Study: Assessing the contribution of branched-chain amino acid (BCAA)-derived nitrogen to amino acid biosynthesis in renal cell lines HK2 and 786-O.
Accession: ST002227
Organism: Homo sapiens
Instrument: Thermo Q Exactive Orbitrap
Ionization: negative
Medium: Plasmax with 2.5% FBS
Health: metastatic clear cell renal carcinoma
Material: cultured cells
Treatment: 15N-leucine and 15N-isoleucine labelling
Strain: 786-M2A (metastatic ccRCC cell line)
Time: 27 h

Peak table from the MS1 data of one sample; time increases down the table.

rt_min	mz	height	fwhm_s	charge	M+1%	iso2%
20.22	256.890	9.6e4	124	-	-	-
20.24	144.975	6.4e5	17	-	-	-
20.24	93.001	2.9e5	301	-	-	-
20.31	146.966	5.6e5	30	-	-	-
20.31	95.980	2.7e5	18	-	-	-
20.31	76.970	1.8e5	16	-	-	-
20.31	118.009	1.4e5	232	-	-	-
20.31	152.927	6.2e4	159	-	-	-
20.33	123.902	4.1e5	20	-	-	-
20.33	96.009	1.5e5	27	-	-	-
20.35	125.900	1.5e5	13	-	-	-
20.39	157.123	8.3e5	47	-	-	-
20.42	80.917	2.0e5	35	-	-	-
20.44	95.980	2.6e5	32	-	-	-
20.46	105.936	4.8e5	14	-	-	-
20.46	195.905	3.5e5	186	-	-	-
20.46	117.928	1.9e5	142	-	-	-
20.46	94.964	1.3e5	194	-	-	-
20.48	78.919	1.6e5	47	-	-	-
20.52	96.977	1.9e5	36	-	-	-
20.55	388.834	5.7e4	122	-	-	-
20.57	105.936	4.5e5	14	-	-	-
20.57	120.972	4.0e5	41	-	-	-
20.59	154.959	7.5e4	147	-	-	-
20.61	172.970	1.8e5	158	-	-	-
20.61	96.009	1.4e5	17	-	-	-
20.63	129.092	4.8e5	5	-	-	-
20.63	123.902	3.8e5	5	-	-	-
20.67	143.915	1.8e5	201	-	-	-
20.67	164.939	9.0e4	141	-	-	-
20.67	190.918	8.5e4	124	-	-	-
20.69	123.902	3.6e5	4	-	-	-
20.69	76.970	1.6e5	13	-	-	-
20.72	156.943	8.4e5	6	-	-	-
20.80	156.943	8.5e5	9	-	-	-
20.80	129.092	5.1e5	23	-	-	-
20.80	134.961	2.6e5	23	-	-	-
20.80	165.019	2.5e5	229	-	-	-
20.80	191.019	1.5e5	198	-	-	-
20.80	168.961	1.1e5	124	-	-	-
20.82	145.123	1.8e5	30	-	-	-
20.85	123.902	4.2e5	13	-	-	-
20.85	115.040	1.9e5	36	-	-	-
20.85	76.970	1.6e5	12	-	-	-
20.87	96.977	1.9e5	17	-	-	-
20.87	92.021	1.5e5	74	-	-	-
20.87	262.144	7.7e4	60	-	-	-
20.87	147.030	5.5e4	36	-	-	-
20.91	117.928	1.5e5	58	-	-	-
21.00	120.972	3.6e5	8	-	-	-
21.04	144.975	5.7e5	26	-	-	-
21.06	156.943	7.3e5	14	-	-	-
21.06	121.029	5.8e5	15	-	-	-
21.08	95.980	2.7e5	23	-	-	-
21.13	120.972	3.1e5	31	-	-	-
21.15	76.970	1.7e5	24	-	-	-
21.17	145.123	1.8e5	14	-	-	-
21.17	284.267	5.3e4	15	-	-	-
21.19	129.092	5.3e5	9	-	-	-
21.19	272.883	1.8e5	62	-	-	-
21.21	80.917	2.6e5	112	-	-	-
21.21	192.911	1.1e5	187	-	-	-
21.23	96.977	2.0e5	217	-	-	-
21.25	85.029	2.3e5	73	1	6	-
21.25	125.900	2.0e5	52	-	-	-
21.30	115.040	1.9e5	53	-	-	-
21.32	235.121	1.0e5	22	-	-	-
21.32	355.187	5.4e4	17	-	-	-
21.36	142.917	2.0e5	197	-	-	-
21.40	138.019	4.3e5	90	-	-	-
21.40	76.970	1.7e5	12	-	-	-
21.43	129.092	5.1e5	17	-	-	-
21.43	78.919	2.2e5	58	-	-	-
21.43	140.919	2.1e5	168	-	-	-
21.49	96.969	6.0e5	25	-	-	-
21.51	116.928	7.4e5	17	-	-	-
21.51	144.975	5.2e5	21	-	-	-
21.51	80.965	1.4e5	103	-	-	-
21.60	83.036	7.4e4	150	-	-	-
21.62	123.902	7.7e5	190	-	-	-
21.64	129.092	5.0e5	12	-	-	-
21.64	165.894	5.7e4	88	-	-	-
21.68	121.029	6.1e5	28	-	-	-
21.68	92.021	1.5e5	128	-	-	-
21.73	76.970	1.6e5	14	-	-	-
21.77	116.928	6.6e5	5	-	-	-
21.79	144.975	5.2e5	21	-	-	-
21.79	205.159	3.1e5	26	1	14	-
21.84	255.900	6.0e4	10	-	-	-
21.90	116.928	5.3e5	23	-	-	-
21.90	129.092	4.9e5	8	-	-	-
21.90	146.024	1.7e5	150	-	-	-
21.99	96.969	4.8e5	14	-	-	-
22.01	125.900	2.8e5	49	-	-	-
22.01	76.970	1.6e5	8	-	-	-
22.05	129.092	5.0e5	12	-	-	-
22.12	76.970	1.6e5	17	-	-	-
22.18	129.092	5.1e5	12	-	-	-
22.27	116.928	3.9e5	8	-	-	-
22.31	341.868	6.2e4	72	-	-	-
22.33	107.934	6.3e5	118	-	-	-
22.40	84.009	5.4e5	93	-	-	-
22.40	125.900	2.7e5	38	-	-	-
22.46	80.012	1.8e5	97	-	-	-
22.52	94.993	3.8e5	9	-	-	-
22.63	118.918	1.3e5	9	-	-	-
22.63	344.877	9.1e4	191	-	-	-
22.66	115.040	1.9e5	59	-	-	-
22.70	94.993	3.2e5	5	-	-	-
22.72	364.873	8.1e4	176	-	-	-
22.74	85.029	2.1e5	50	-	-	-
22.78	76.970	1.6e5	10	-	-	-
22.81	80.917	1.8e5	32	-	-	-
22.87	125.900	2.7e5	18	-	-	-
22.89	500.814	9.0e4	177	-	-	-
22.96	94.993	2.8e5	31	-	-	-
23.00	76.970	1.6e5	14	-	-	-
23.02	144.975	5.0e5	59	-	-	-
23.04	121.029	5.7e5	18	-	-	-
23.09	606.779	5.9e4	35	-	-	-
23.15	115.040	1.8e5	49	-	-	-
23.22	121.029	5.8e5	21	-	-	-
23.22	76.970	1.5e5	10	-	-	-
23.30	121.029	5.2e5	8	-	-	-
23.34	76.970	1.5e5	13	-	-	-
23.45	107.934	5.9e5	18	-	-	-
23.47	84.009	5.0e5	22	-	-	-
23.47	118.918	7.0e4	7	-	-	-
23.52	94.993	2.0e5	17	-	-	-
23.52	145.123	2.0e5	185	-	-	-
23.54	76.970	1.5e5	6	-	-	-
23.60	121.029	5.6e5	7	-	-	-
23.67	80.917	1.4e5	18	-	-	-
23.69	114.936	2.2e5	151	-	-	-
23.71	84.009	4.6e5	10	-	-	-
23.71	125.900	2.6e5	45	-	-	-
23.79	85.029	2.3e5	45	-	-	-
23.79	80.012	1.8e5	13	-	-	-
23.82	121.029	5.8e5	21	-	-	-
23.84	95.980	2.3e5	8	-	-	-
23.86	107.934	6.3e5	69	-	-	-
23.86	84.009	5.3e5	18	-	-	-
23.86	76.970	1.6e5	15	-	-	-
23.95	125.900	2.5e5	12	-	-	-
23.95	114.936	2.2e5	13	-	-	-
23.95	94.993	1.5e5	19	-	-	-
24.03	76.970	1.5e5	8	-	-	-
24.08	85.029	2.2e5	8	-	-	-
24.14	76.970	1.5e5	19	-	-	-
24.20	123.902	7.8e5	18	-	-	-
24.35	121.029	5.8e5	25	-	-	-
24.35	114.936	2.2e5	10	-	-	-
24.38	129.092	5.5e5	79	-	-	-
24.46	103.999	2.8e5	93	-	-	-
24.49	84.009	4.8e5	27	-	-	-
24.49	145.123	1.9e5	41	-	-	-
24.51	76.970	1.6e5	9	-	-	-
24.55	121.029	5.8e5	7	-	-	-
24.55	94.993	1.2e5	15	-	-	-
24.57	85.029	2.4e5	27	-	-	-
24.62	121.029	5.6e5	6	-	-	-
24.62	84.009	4.5e5	10	-	-	-
24.66	80.917	1.2e5	19	-	-	-
24.68	94.992	1.1e5	6	-	-	-
24.70	121.029	5.6e5	9	-	-	-
24.70	85.029	2.2e5	14	-	-	-
24.72	114.936	2.3e5	31	-	-	-
24.74	95.980	2.4e5	54	-	-	-
24.79	76.970	1.5e5	9	-	-	-
24.83	84.009	4.4e5	9	-	-	-
24.89	76.970	1.5e5	6	-	-	-
24.89	94.993	1.1e5	13	-	-	-
24.96	85.029	2.3e5	9	-	-	-
